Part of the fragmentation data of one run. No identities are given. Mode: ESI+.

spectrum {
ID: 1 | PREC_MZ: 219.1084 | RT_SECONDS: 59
- (84.9575, 27%)
- (128.0030, 22%)
- (128.0976, 38%)
- (160.0929, 20%)
- (171.0118, 25%)
- (176.9259, 18%)
- (185.9917, 32%)
- (186.9291, 20%)
- (217.1010, 100%)
- (219.1084, 47%)
}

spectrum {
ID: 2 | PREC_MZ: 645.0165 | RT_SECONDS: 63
- (185.0063, 25%)
- (244.9684, 32%)
- (308.8608, 28%)
- (524.7655, 27%)
- (526.2758, 25%)
- (536.8108, 27%)
- (560.7809, 38%)
- (573.4990, 37%)
- (622.0469, 32%)
- (645.0133, 100%)
}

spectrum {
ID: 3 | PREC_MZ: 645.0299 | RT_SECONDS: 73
- (147.1151, 42%)
- (255.1161, 35%)
- (339.2082, 52%)
- (396.8150, 48%)
- (416.8996, 100%)
- (511.4523, 65%)
- (580.7368, 40%)
- (609.2256, 38%)
- (610.9340, 38%)
- (627.0145, 37%)
}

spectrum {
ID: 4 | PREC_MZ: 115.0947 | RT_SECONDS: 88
- (90.9460, 20%)
- (97.0819, 14%)
- (100.9418, 14%)
- (115.0938, 100%)
}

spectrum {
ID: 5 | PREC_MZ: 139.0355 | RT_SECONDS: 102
- (78.0308, 44%)
- (80.9414, 39%)
- (99.9433, 37%)
- (116.9439, 44%)
- (125.9605, 33%)
- (139.0361, 100%)
}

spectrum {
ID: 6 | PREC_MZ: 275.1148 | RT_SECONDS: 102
- (81.0689, 46%)
- (134.9455, 62%)
- (148.9670, 62%)
- (152.9503, 73%)
- (213.9226, 57%)
- (225.8722, 57%)
- (231.0879, 51%)
- (238.8923, 70%)
- (251.9859, 59%)
- (255.1081, 100%)
}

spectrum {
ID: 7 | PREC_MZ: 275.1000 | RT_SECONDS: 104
- (155.0864, 62%)
- (156.9559, 46%)
- (158.8972, 74%)
- (158.9659, 100%)
- (207.9846, 87%)
- (210.9671, 54%)
- (211.9793, 46%)
- (213.1510, 56%)
- (259.9945, 49%)
- (262.8922, 82%)
}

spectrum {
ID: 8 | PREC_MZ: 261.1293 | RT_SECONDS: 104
- (219.9356, 7%)
- (226.9480, 8%)
- (231.0253, 6%)
- (239.0284, 5%)
- (239.8909, 5%)
- (245.9550, 10%)
- (261.1330, 100%)
}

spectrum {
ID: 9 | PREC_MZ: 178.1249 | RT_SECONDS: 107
- (84.9582, 17%)
- (89.0584, 8%)
- (91.0532, 17%)
- (104.0104, 8%)
- (119.0495, 12%)
- (130.9992, 8%)
- (132.0024, 11%)
- (149.0150, 13%)
- (154.9400, 7%)
- (178.1213, 100%)
}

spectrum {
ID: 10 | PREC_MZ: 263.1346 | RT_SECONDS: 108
- (102.9695, 11%)
- (166.9241, 9%)
- (175.0514, 8%)
- (200.8778, 7%)
- (220.9846, 10%)
- (221.8607, 9%)
- (223.9088, 7%)
- (259.0083, 7%)
- (261.1293, 100%)
- (263.1342, 27%)
}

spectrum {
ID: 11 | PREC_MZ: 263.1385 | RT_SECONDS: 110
- (139.9972, 7%)
- (198.8997, 7%)
- (214.8674, 5%)
- (222.0194, 6%)
- (223.0029, 5%)
- (237.9601, 7%)
- (238.8790, 6%)
- (243.2804, 7%)
- (261.1304, 100%)
- (263.1353, 32%)
}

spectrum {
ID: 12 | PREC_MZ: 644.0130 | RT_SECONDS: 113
- (247.0026, 8%)
- (262.1257, 7%)
- (357.1384, 9%)
- (456.0410, 9%)
- (458.9746, 6%)
- (474.3813, 8%)
- (478.1001, 10%)
- (617.9589, 7%)
- (622.0141, 13%)
- (644.0116, 100%)
}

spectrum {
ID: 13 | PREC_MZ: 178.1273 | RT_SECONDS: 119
- (102.9679, 12%)
- (119.0312, 24%)
- (119.0498, 100%)
- (122.0203, 14%)
- (131.9283, 17%)
- (132.0073, 14%)
- (134.9003, 16%)
- (136.9314, 25%)
- (154.9400, 24%)
- (159.9477, 25%)
}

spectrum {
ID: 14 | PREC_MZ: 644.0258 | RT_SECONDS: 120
- (290.0076, 78%)
- (328.9943, 81%)
- (343.9136, 65%)
- (369.9830, 70%)
- (386.8468, 100%)
- (437.1789, 78%)
- (541.8992, 89%)
- (561.9981, 76%)
- (586.1001, 68%)
- (641.0029, 81%)
}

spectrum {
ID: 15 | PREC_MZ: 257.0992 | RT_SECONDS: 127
- (89.0594, 20%)
- (186.0577, 9%)
- (215.0613, 8%)
- (220.0427, 7%)
- (221.0626, 8%)
- (234.9364, 8%)
- (240.1496, 7%)
- (245.9177, 12%)
- (248.9372, 10%)
- (257.1004, 100%)
}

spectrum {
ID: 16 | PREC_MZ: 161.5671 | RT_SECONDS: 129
- (119.0840, 19%)
- (126.0395, 32%)
- (135.0488, 24%)
- (138.9831, 18%)
- (139.0520, 100%)
- (145.0162, 44%)
}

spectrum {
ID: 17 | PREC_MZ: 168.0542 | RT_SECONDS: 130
- (84.9587, 25%)
- (126.0416, 9%)
- (126.9763, 8%)
- (139.0520, 6%)
- (143.9933, 5%)
- (145.0210, 7%)
- (149.0057, 6%)
- (151.0929, 5%)
- (163.0027, 5%)
- (168.0541, 100%)
}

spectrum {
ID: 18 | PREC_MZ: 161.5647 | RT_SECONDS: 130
- (116.9553, 30%)
- (116.9711, 26%)
- (125.9627, 33%)
- (126.0414, 83%)
- (139.0496, 100%)
- (141.0592, 60%)
- (145.0181, 56%)
- (148.0591, 25%)
}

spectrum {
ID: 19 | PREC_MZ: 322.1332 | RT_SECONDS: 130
- (165.0320, 6%)
- (218.1319, 5%)
- (259.0193, 4%)
- (262.1328, 20%)
- (263.8927, 5%)
- (277.1069, 5%)
- (300.8543, 5%)
- (303.1401, 5%)
- (319.1399, 10%)
- (320.1397, 100%)
}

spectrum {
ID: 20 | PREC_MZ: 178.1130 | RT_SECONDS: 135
- (91.0545, 68%)
- (102.9673, 20%)
- (119.0491, 100%)
- (136.9357, 13%)
- (149.9895, 16%)
- (154.9427, 22%)
}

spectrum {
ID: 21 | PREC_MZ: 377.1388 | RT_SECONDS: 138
- (99.9836, 6%)
- (125.1355, 7%)
- (149.0119, 11%)
- (187.0524, 6%)
- (197.0500, 7%)
- (228.0538, 8%)
- (302.7671, 7%)
- (332.9010, 11%)
- (375.2473, 9%)
- (377.1421, 100%)
}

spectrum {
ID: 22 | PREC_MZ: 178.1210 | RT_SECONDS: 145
- (109.9674, 7%)
- (119.0499, 13%)
- (131.0040, 10%)
- (132.0026, 9%)
- (148.9969, 7%)
- (151.0029, 7%)
- (155.9737, 6%)
- (168.9795, 6%)
- (172.9567, 7%)
- (178.1222, 100%)
}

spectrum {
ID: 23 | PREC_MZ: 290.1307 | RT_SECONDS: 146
- (141.0097, 75%)
- (147.0181, 100%)
- (162.9448, 41%)
- (201.0721, 43%)
- (212.9820, 43%)
- (216.0992, 47%)
- (251.0329, 41%)
- (259.1097, 37%)
- (288.1521, 55%)
- (288.1782, 35%)
}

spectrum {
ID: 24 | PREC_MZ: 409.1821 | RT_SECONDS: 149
- (152.0090, 4%)
- (214.9814, 3%)
- (220.0967, 4%)
- (271.0374, 4%)
- (314.8653, 3%)
- (363.1682, 5%)
- (365.9679, 3%)
- (407.1884, 100%)
- (407.2668, 4%)
- (409.1826, 90%)
}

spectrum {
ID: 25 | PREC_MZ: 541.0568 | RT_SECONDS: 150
- (108.0426, 5%)
- (116.0256, 2%)
- (156.0103, 50%)
- (157.0123, 5%)
- (158.0087, 3%)
- (271.0320, 100%)
- (272.0343, 11%)
- (273.0296, 7%)
}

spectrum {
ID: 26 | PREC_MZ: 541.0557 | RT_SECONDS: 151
- (116.0261, 6%)
- (156.0111, 55%)
- (157.0147, 4%)
- (271.0303, 100%)
- (272.0327, 14%)
- (273.0291, 7%)
}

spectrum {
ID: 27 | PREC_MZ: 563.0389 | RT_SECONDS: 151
- (131.0034, 5%)
- (151.0016, 5%)
- (271.0291, 22%)
- (293.0111, 100%)
- (293.1397, 8%)
- (294.0093, 5%)
- (337.0166, 5%)
- (398.1902, 5%)
- (481.2664, 16%)
- (546.5234, 5%)
}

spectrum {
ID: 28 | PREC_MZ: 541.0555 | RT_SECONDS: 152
- (108.0472, 10%)
- (156.0108, 60%)
- (271.0319, 100%)
- (272.0341, 15%)
- (273.0350, 14%)
- (382.4637, 8%)
- (426.9796, 8%)
- (475.8492, 10%)
- (503.8655, 7%)
- (507.1236, 10%)
}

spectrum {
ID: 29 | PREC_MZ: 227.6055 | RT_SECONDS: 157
- (144.0258, 18%)
- (145.0164, 44%)
- (152.0591, 53%)
- (161.0673, 91%)
- (181.0383, 33%)
- (183.0764, 52%)
- (186.9495, 19%)
- (189.0432, 68%)
- (205.0899, 100%)
- (207.0488, 33%)
}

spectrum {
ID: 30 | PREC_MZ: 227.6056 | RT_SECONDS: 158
- (102.9495, 27%)
- (139.0518, 35%)
- (145.0147, 24%)
- (163.0265, 46%)
- (174.0765, 21%)
- (183.0787, 37%)
- (189.0418, 32%)
- (196.0838, 18%)
- (205.0915, 100%)
- (207.0530, 48%)
}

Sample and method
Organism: Homo sapiens
Acquired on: maXis impact HD
Method: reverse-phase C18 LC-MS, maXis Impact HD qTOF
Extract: 90% ethanol-water
Material: stool (fecal swab)
Project: American Gut Phase 1 - Metabolomics
Repository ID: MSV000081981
